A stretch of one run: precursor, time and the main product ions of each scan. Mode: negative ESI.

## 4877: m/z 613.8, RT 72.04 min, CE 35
{275.2, 19} | {300.3, 60} | {367.1, 22} | {413.2, 11} | {415.3, 13} | {461.4, 11} | {513.5, 9} | {533.2, 15} | {542.6, 30} | {546.1, 15} | {554.6, 22} | {558.9, 9} | {567.1, 100} | {567.9, 47} | {569.3, 22} | {570.2, 13} | {577.5, 13} | {581.1, 14} | {586.3, 48} | {595.7, 38} | {597.3, 24} | {597.9, 30}

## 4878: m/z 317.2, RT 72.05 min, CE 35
{271.0, 2} | {299.2, 100} | {301.3, 3}

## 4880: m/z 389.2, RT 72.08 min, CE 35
{205.1, 15} | {233.0, 24} | {247.1, 11} | {259.1, 7} | {261.1, 10} | {273.1, 10} | {275.2, 15} | {287.2, 8} | {289.4, 24} | {295.2, 12} | {299.4, 10} | {304.6, 9} | {327.4, 7} | {331.2, 11} | {342.5, 9} | {343.3, 17} | {353.1, 26} | {354.7, 15} | {371.4, 100} | {372.4, 10} | {373.7, 8} | {380.3, 12}

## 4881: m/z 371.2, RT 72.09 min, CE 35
{141.1, 2} | {185.2, 3} | {255.5, 4} | {256.9, 2} | {275.4, 3} | {314.9, 5} | {327.3, 6} | {329.3, 5} | {337.3, 14} | {339.2, 4} | {355.3, 100} | {357.3, 9}

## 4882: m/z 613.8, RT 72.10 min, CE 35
{243.0, 86} | {315.6, 31} | {327.4, 65} | {382.7, 21} | {429.3, 30} | {457.2, 23} | {482.1, 44} | {486.4, 38} | {509.0, 23} | {515.3, 81} | {517.3, 47} | {543.6, 46} | {546.3, 22} | {552.2, 74} | {552.8, 21} | {567.5, 66} | {578.3, 33} | {587.1, 38} | {595.8, 100} | {596.9, 20} | {603.9, 68} | {605.4, 36}

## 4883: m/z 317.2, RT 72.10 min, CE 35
{273.1, 5} | {299.2, 100} | {301.3, 6}

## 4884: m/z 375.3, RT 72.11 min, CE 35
{172.9, 4} | {251.2, 2} | {269.2, 2} | {289.4, 6} | {313.1, 2} | {314.0, 2} | {315.3, 6} | {317.3, 3} | {331.2, 6} | {339.2, 17} | {341.4, 7} | {343.2, 8} | {357.3, 100} | {359.3, 2}

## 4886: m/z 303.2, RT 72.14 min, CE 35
{285.3, 100} | {287.3, 2}

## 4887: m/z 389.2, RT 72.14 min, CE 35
{158.8, 6} | {191.0, 6} | {219.2, 4} | {233.1, 5} | {247.1, 6} | {253.9, 5} | {257.0, 11} | {261.2, 21} | {273.1, 8} | {299.3, 4} | {303.3, 16} | {311.7, 9} | {322.2, 4} | {335.5, 7} | {339.3, 8} | {343.2, 16} | {345.3, 14} | {353.3, 22} | {357.3, 4} | {366.1, 3} | {371.4, 100} | {372.3, 16}

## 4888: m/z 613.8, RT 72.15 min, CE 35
{264.1, 19} | {327.3, 23} | {380.2, 20} | {418.6, 26} | {448.6, 13} | {463.3, 20} | {473.3, 32} | {490.9, 10} | {495.3, 25} | {508.1, 15} | {517.1, 44} | {518.0, 32} | {529.3, 41} | {540.4, 26} | {567.1, 100} | {572.1, 10} | {577.3, 37} | {578.3, 17} | {583.8, 19} | {595.5, 19} | {605.0, 64} | {610.2, 28}

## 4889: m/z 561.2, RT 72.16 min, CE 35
{261.3, 20} | {287.1, 16} | {313.2, 10} | {317.4, 10} | {342.3, 39} | {371.9, 16} | {374.6, 11} | {409.9, 28} | {413.3, 28} | {425.1, 19} | {437.9, 17} | {464.4, 40} | {489.3, 17} | {498.0, 23} | {501.2, 10} | {514.9, 100} | {515.8, 39} | {517.1, 14} | {525.8, 17} | {541.3, 10} | {543.2, 10} | {544.3, 10}

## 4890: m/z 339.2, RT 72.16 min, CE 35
{183.0, 25} | {184.1, 5} | {199.0, 2} | {269.5, 2} | {271.3, 6} | {293.3, 2} | {295.2, 7} | {303.2, 6} | {311.3, 3} | {321.3, 100} | {322.0, 3} | {323.4, 12} | {339.2, 7}

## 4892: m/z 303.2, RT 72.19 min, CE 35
{285.3, 100} | {287.3, 3}

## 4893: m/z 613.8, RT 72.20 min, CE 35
{412.3, 8} | {419.4, 7} | {442.2, 6} | {457.3, 16} | {469.5, 12} | {500.7, 11} | {507.7, 6} | {510.1, 16} | {515.1, 14} | {517.5, 6} | {524.1, 23} | {525.2, 22} | {543.2, 11} | {551.0, 11} | {553.3, 6} | {560.4, 5} | {566.0, 14} | {567.3, 100} | {575.2, 10} | {594.6, 6} | {595.4, 20} | {596.3, 15}

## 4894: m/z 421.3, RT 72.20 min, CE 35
{152.9, 14} | {167.7, 13} | {180.8, 11} | {201.2, 11} | {218.8, 13} | {293.5, 9} | {301.3, 11} | {314.0, 20} | {321.2, 25} | {325.5, 86} | {339.4, 43} | {353.3, 19} | {356.9, 14} | {357.5, 53} | {361.2, 15} | {375.2, 100} | {376.5, 53} | {377.4, 20} | {385.7, 12} | {389.3, 12} | {403.4, 61} | {404.4, 30}

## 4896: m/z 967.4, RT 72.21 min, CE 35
{605.4, 100} | {807.5, 26} | {887.1, 24} | {904.5, 42} | {931.1, 38} | {949.2, 36} | {952.2, 38} | {953.4, 29}

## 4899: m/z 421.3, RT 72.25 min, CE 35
{213.5, 9} | {225.2, 9} | {287.9, 11} | {301.1, 16} | {317.3, 9} | {319.6, 16} | {323.5, 10} | {325.4, 11} | {339.4, 52} | {343.3, 8} | {357.3, 100} | {359.0, 10} | {359.6, 28} | {361.5, 9} | {363.4, 10} | {375.0, 50} | {377.0, 15} | {378.6, 15} | {383.2, 10} | {385.3, 9} | {393.2, 19} | {403.2, 48}

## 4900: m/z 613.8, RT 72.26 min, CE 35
{236.2, 51} | {251.2, 69} | {302.9, 41} | {311.1, 17} | {360.7, 19} | {401.4, 29} | {443.3, 43} | {463.1, 24} | {499.9, 24} | {510.4, 26} | {516.4, 29} | {523.2, 19} | {549.9, 51} | {557.1, 15} | {566.7, 100} | {567.3, 44} | {568.3, 17} | {570.5, 38} | {577.0, 29} | {581.0, 39} | {595.4, 65} | {596.1, 70}

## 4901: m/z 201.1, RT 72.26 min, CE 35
{58.9, 77} | {75.0, 21} | {92.9, 40} | {99.0, 7} | {107.1, 11} | {114.8, 10} | {129.9, 23} | {139.1, 38} | {141.0, 48} | {155.1, 29} | {157.3, 31} | {183.1, 100} | {185.3, 33}

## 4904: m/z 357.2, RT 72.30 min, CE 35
{285.3, 15} | {297.2, 15} | {301.3, 10} | {339.4, 100}

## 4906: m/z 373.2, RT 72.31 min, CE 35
{213.2, 2} | {215.2, 3} | {216.9, 2} | {257.4, 2} | {259.2, 3} | {269.2, 4} | {313.4, 3} | {327.2, 4} | {329.2, 3} | {337.4, 6} | {339.4, 4} | {341.5, 3} | {345.2, 3} | {354.3, 3} | {355.3, 100} | {356.4, 3} | {357.3, 5} | {363.6, 2}

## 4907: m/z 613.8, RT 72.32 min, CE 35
{282.1, 15} | {313.4, 16} | {341.4, 28} | {371.2, 25} | {409.0, 67} | {411.8, 18} | {441.1, 26} | {471.0, 45} | {477.5, 28} | {500.2, 30} | {526.1, 39} | {527.4, 25} | {555.4, 39} | {567.3, 93} | {568.2, 14} | {569.0, 20} | {572.0, 26} | {576.9, 22} | {578.1, 18} | {595.2, 100} | {596.1, 62} | {607.0, 50}

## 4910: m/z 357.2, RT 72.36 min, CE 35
{215.2, 3} | {257.2, 5} | {273.1, 3} | {285.1, 4} | {288.8, 2} | {313.1, 5} | {323.2, 7} | {339.3, 100} | {341.4, 15}

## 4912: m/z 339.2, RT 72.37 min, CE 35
{183.0, 29} | {184.0, 4} | {196.9, 4} | {239.1, 4} | {245.3, 4} | {258.7, 5} | {268.0, 2} | {268.8, 3} | {271.4, 7} | {293.3, 3} | {295.1, 6} | {296.1, 2} | {297.2, 3} | {303.2, 4} | {310.8, 2} | {321.3, 100} | {322.0, 4} | {323.2, 21}

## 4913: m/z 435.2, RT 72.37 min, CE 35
{287.0, 24} | {291.4, 8} | {304.9, 17} | {321.1, 22} | {323.0, 11} | {335.3, 16} | {343.2, 12} | {353.6, 17} | {367.3, 20} | {370.9, 18} | {371.5, 19} | {376.2, 28} | {389.1, 32} | {389.7, 14} | {390.4, 16} | {391.3, 38} | {399.5, 19} | {403.4, 20} | {407.5, 24} | {408.6, 12} | {417.3, 100} | {425.7, 10}

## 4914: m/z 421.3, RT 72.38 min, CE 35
{149.1, 19} | {271.5, 9} | {291.7, 16} | {309.4, 8} | {323.6, 16} | {325.5, 14} | {339.4, 21} | {347.8, 7} | {353.1, 36} | {357.3, 55} | {359.1, 17} | {365.4, 28} | {372.3, 44} | {375.1, 100} | {376.1, 16} | {377.2, 92} | {378.1, 51} | {385.7, 16} | {403.4, 95}

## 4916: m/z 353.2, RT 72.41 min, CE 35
{141.1, 4} | {243.3, 5} | {259.3, 5} | {293.5, 2} | {295.3, 4} | {297.6, 2} | {307.4, 3} | {309.3, 5} | {316.8, 2} | {317.4, 3} | {319.4, 4} | {335.3, 100} | {336.3, 4} | {337.3, 17} | {353.4, 3}

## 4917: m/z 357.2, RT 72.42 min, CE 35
{185.1, 4} | {187.3, 2} | {217.4, 2} | {241.1, 2} | {243.3, 4} | {245.4, 2} | {285.4, 2} | {313.1, 5} | {323.3, 12} | {329.2, 3} | {339.3, 100} | {341.3, 15}

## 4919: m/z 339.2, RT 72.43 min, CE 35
{183.0, 32} | {183.9, 2} | {196.8, 4} | {209.1, 3} | {211.0, 2} | {225.0, 2} | {267.1, 2} | {271.0, 3} | {295.0, 9} | {303.5, 3} | {321.4, 100} | {323.4, 16} | {339.4, 4}

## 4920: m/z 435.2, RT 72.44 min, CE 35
{199.2, 11} | {253.3, 19} | {285.1, 29} | {288.3, 11} | {304.4, 14} | {305.0, 32} | {339.3, 18} | {347.1, 28} | {353.6, 21} | {367.4, 26} | {371.5, 33} | {373.4, 23} | {388.4, 24} | {389.3, 14} | {395.0, 11} | {399.3, 41} | {406.6, 13} | {407.7, 19} | {417.2, 100} | {418.1, 14} | {420.9, 11} | {425.7, 15}

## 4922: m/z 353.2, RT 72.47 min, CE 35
{243.3, 4} | {257.3, 4} | {259.3, 8} | {265.4, 2} | {295.2, 4} | {309.1, 4} | {310.1, 2} | {311.2, 2} | {315.3, 3} | {335.3, 100} | {337.3, 26}

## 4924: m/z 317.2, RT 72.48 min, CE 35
{273.2, 3} | {289.0, 2} | {299.3, 100} | {301.2, 2}

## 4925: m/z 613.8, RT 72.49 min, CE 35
{250.2, 5} | {268.2, 32} | {325.4, 8} | {370.3, 13} | {400.9, 5} | {425.1, 16} | {451.5, 44} | {458.1, 43} | {511.9, 24} | {544.6, 48} | {547.0, 77} | {549.9, 7} | {555.2, 25} | {558.1, 33} | {563.1, 16} | {566.9, 48} | {567.8, 100} | {569.3, 28} | {578.2, 6} | {595.2, 64} | {596.0, 22}

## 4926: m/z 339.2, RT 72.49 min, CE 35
{169.1, 3} | {169.9, 3} | {183.1, 19} | {197.1, 2} | {198.2, 3} | {226.2, 2} | {243.9, 2} | {271.3, 4} | {293.0, 3} | {295.1, 18} | {296.3, 2} | {303.4, 5} | {311.3, 2} | {321.4, 100} | {323.3, 17} | {339.2, 8}

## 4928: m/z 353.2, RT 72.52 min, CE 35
{201.2, 3} | {229.0, 2} | {241.2, 5} | {259.4, 7} | {265.2, 2} | {306.7, 4} | {309.2, 6} | {317.3, 9} | {335.3, 100} | {336.3, 2} | {337.3, 25} | {338.4, 2}

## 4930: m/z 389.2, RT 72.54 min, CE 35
{129.2, 8} | {159.0, 7} | {171.1, 8} | {177.1, 9} | {233.2, 17} | {243.4, 7} | {257.2, 7} | {262.1, 7} | {275.1, 11} | {289.2, 9} | {293.1, 9} | {303.3, 9} | {311.1, 9} | {319.2, 8} | {329.3, 14} | {331.2, 12} | {339.4, 13} | {343.1, 31} | {345.2, 12} | {353.4, 31} | {371.2, 100} | {372.9, 44}

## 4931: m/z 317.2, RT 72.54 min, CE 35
{299.2, 100} | {301.4, 4}

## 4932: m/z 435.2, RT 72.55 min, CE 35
{235.4, 17} | {287.2, 14} | {292.5, 16} | {305.0, 15} | {307.3, 30} | {319.5, 28} | {321.3, 19} | {327.7, 18} | {335.4, 27} | {338.2, 21} | {338.9, 17} | {353.6, 43} | {371.2, 23} | {372.3, 30} | {376.2, 27} | {389.2, 100} | {391.2, 24} | {399.2, 29} | {400.2, 23} | {407.4, 48} | {417.4, 57} | {420.2, 36}

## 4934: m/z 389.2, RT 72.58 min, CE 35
{157.0, 12} | {185.1, 7} | {233.0, 7} | {247.2, 7} | {261.1, 12} | {275.2, 19} | {289.3, 25} | {292.9, 14} | {295.1, 9} | {301.3, 10} | {329.3, 9} | {335.3, 8} | {339.3, 16} | {343.3, 33} | {345.4, 9} | {353.5, 15} | {357.3, 7} | {361.8, 7} | {370.8, 18} | {371.4, 100} | {372.3, 37} | {389.6, 12}

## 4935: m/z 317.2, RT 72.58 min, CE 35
{272.9, 2} | {299.4, 100} | {301.2, 3}

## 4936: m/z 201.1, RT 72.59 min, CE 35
{59.0, 17} | {65.2, 2} | {87.0, 5} | {96.8, 3} | {122.9, 2} | {128.6, 6} | {131.1, 7} | {139.1, 11} | {141.3, 6} | {143.9, 4} | {155.1, 16} | {156.8, 35} | {165.1, 4} | {172.8, 6} | {183.2, 100} | {185.0, 10}

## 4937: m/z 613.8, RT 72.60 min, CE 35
{320.9, 33} | {323.2, 35} | {335.4, 18} | {361.2, 16} | {401.1, 29} | {416.3, 18} | {480.7, 26} | {521.9, 20} | {536.0, 17} | {545.2, 15} | {552.0, 23} | {563.8, 16} | {567.3, 100} | {568.4, 71} | {569.6, 24} | {570.3, 17} | {590.2, 78} | {593.4, 21} | {595.2, 97} | {595.9, 70} | {597.0, 28} | {604.4, 52}

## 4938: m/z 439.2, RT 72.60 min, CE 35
{226.0, 6} | {273.0, 7} | {279.3, 11} | {283.2, 8} | {325.3, 9} | {343.2, 16} | {353.3, 11} | {355.3, 23} | {369.5, 14} | {371.1, 35} | {371.8, 9} | {377.0, 34} | {377.6, 28} | {381.1, 9} | {391.3, 19} | {393.1, 49} | {394.3, 44} | {395.1, 11} | {401.4, 17} | {421.3, 100} | {422.3, 25} | {439.0, 16}

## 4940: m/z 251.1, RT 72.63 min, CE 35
{79.7, 6} | {113.2, 2} | {121.1, 2} | {139.1, 4} | {149.3, 2} | {150.3, 2} | {152.3, 2} | {160.7, 2} | {169.0, 8} | {205.0, 6} | {207.1, 32} | {208.1, 5} | {209.2, 6} | {215.0, 5} | {220.1, 2} | {222.1, 7} | {223.3, 13} | {232.0, 2} | {233.2, 19} | {235.1, 7} | {248.4, 2} | {251.1, 100}

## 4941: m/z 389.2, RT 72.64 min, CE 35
{185.1, 8} | {213.5, 5} | {227.3, 8} | {233.2, 22} | {247.2, 16} | {275.3, 12} | {285.3, 7} | {289.3, 9} | {293.4, 5} | {299.2, 6} | {301.1, 9} | {303.3, 14} | {307.3, 7} | {321.2, 17} | {327.2, 12} | {329.3, 14} | {343.1, 16} | {345.1, 8} | {357.3, 12} | {370.3, 8} | {371.3, 100} | {372.5, 10}

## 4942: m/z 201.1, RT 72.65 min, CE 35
{58.9, 100} | {93.1, 8} | {107.0, 7} | {131.0, 4} | {139.1, 8} | {141.1, 3} | {155.1, 12} | {157.0, 67} | {173.0, 2} | {181.3, 11} | {183.0, 49} | {185.1, 7}

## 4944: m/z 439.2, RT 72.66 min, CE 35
{181.2, 17} | {183.2, 9} | {228.2, 8} | {254.7, 16} | {285.4, 18} | {307.3, 14} | {325.4, 19} | {333.5, 14} | {342.7, 19} | {352.7, 9} | {357.2, 18} | {377.3, 32} | {392.4, 50} | {393.1, 100} | {394.2, 22} | {395.1, 48} | {403.3, 50} | {404.9, 13} | {409.3, 8} | {410.0, 13} | {421.3, 99} | {422.6, 24}

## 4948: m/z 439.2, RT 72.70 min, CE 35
{187.2, 6} | {231.1, 9} | {241.1, 7} | {257.3, 8} | {295.2, 16} | {310.4, 18} | {311.1, 7} | {315.1, 11} | {341.7, 10} | {343.3, 13} | {348.9, 10} | {351.5, 21} | {367.3, 44} | {371.0, 7} | {375.2, 13} | {381.9, 7} | {393.4, 29} | {395.2, 97} | {401.6, 30} | {404.3, 17} | {421.2, 100} | {421.8, 12}

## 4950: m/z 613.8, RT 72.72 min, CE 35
{273.0, 21} | {296.6, 23} | {307.0, 75} | {310.4, 16} | {372.6, 16} | {401.8, 28} | {422.9, 9} | {497.8, 12} | {514.6, 21} | {553.6, 31} | {556.6, 29} | {563.4, 10} | {567.7, 21} | {568.3, 51} | {569.1, 74} | {577.3, 8} | {595.7, 100} | {596.5, 54} | {611.5, 20}

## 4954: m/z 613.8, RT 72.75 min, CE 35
{235.4, 18} | {251.1, 12} | {254.9, 11} | {339.3, 11} | {353.2, 27} | {355.5, 72} | {366.6, 15} | {384.1, 15} | {411.1, 10} | {412.2, 26} | {526.4, 14} | {527.7, 16} | {535.5, 22} | {548.9, 26} | {554.6, 44} | {564.6, 15} | {567.2, 51} | {570.3, 11} | {576.4, 45} | {582.9, 13} | {595.0, 100} | {595.8, 36}

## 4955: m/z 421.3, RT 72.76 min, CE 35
{219.9, 3} | {269.5, 5} | {274.1, 15} | {275.2, 5} | {284.1, 14} | {309.3, 4} | {323.2, 12} | {331.9, 6} | {335.3, 7} | {336.5, 13} | {339.4, 31} | {341.3, 19} | {353.2, 33} | {357.4, 79} | {361.5, 8} | {364.3, 4} | {375.1, 47} | {377.4, 21} | {379.5, 3} | {391.2, 9} | {391.9, 7} | {403.3, 100}

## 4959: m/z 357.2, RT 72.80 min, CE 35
{199.1, 4} | {201.3, 2} | {215.2, 4} | {243.2, 5} | {281.2, 3} | {295.0, 5} | {297.6, 3} | {310.9, 7} | {311.5, 2} | {313.5, 6} | {321.4, 2} | {323.2, 7} | {339.3, 100} | {340.2, 2} | {341.3, 23}

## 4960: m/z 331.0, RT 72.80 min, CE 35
{143.2, 2} | {147.0, 12} | {188.8, 5} | {234.9, 10} | {251.5, 4} | {259.0, 3} | {273.4, 3} | {284.3, 2} | {285.1, 12} | {287.2, 5} | {295.2, 14} | {303.3, 4} | {313.2, 100} | {314.6, 5} | {315.5, 3}

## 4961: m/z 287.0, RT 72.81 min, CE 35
{207.3, 2} | {242.2, 6} | {243.2, 3} | {251.2, 100} | {267.8, 2} | {269.2, 24} | {270.2, 3}

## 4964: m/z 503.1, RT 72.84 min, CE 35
{224.9, 5} | {251.0, 100} | {289.1, 9} | {299.2, 7} | {315.1, 4} | {345.8, 8} | {357.2, 5} | {410.1, 6} | {413.5, 8} | {417.2, 3} | {424.1, 4} | {425.5, 4} | {441.3, 3} | {443.2, 8} | {448.2, 4} | {455.2, 12} | {457.2, 11} | {459.1, 4} | {459.9, 7} | {472.9, 7} | {475.6, 7} | {484.6, 19}

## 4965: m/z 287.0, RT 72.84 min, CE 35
{242.3, 4} | {251.1, 100} | {268.2, 5} | {269.3, 14}

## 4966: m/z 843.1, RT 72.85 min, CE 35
{593.1, 100}

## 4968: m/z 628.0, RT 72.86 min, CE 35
{251.1, 4} | {375.1, 4} | {377.1, 100}

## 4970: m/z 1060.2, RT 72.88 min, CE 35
{809.2, 100}

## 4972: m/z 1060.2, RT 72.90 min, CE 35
{809.3, 100} | {810.2, 72}

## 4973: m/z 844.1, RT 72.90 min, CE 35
{593.2, 100}

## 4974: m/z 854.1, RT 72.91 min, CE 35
{558.2, 49} | {559.3, 35} | {603.1, 85} | {809.2, 100}

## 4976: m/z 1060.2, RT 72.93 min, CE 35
{809.2, 100}

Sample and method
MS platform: LTQ-FT (Thermo Fisher Scientific)
Sample: blank injection
Dataset: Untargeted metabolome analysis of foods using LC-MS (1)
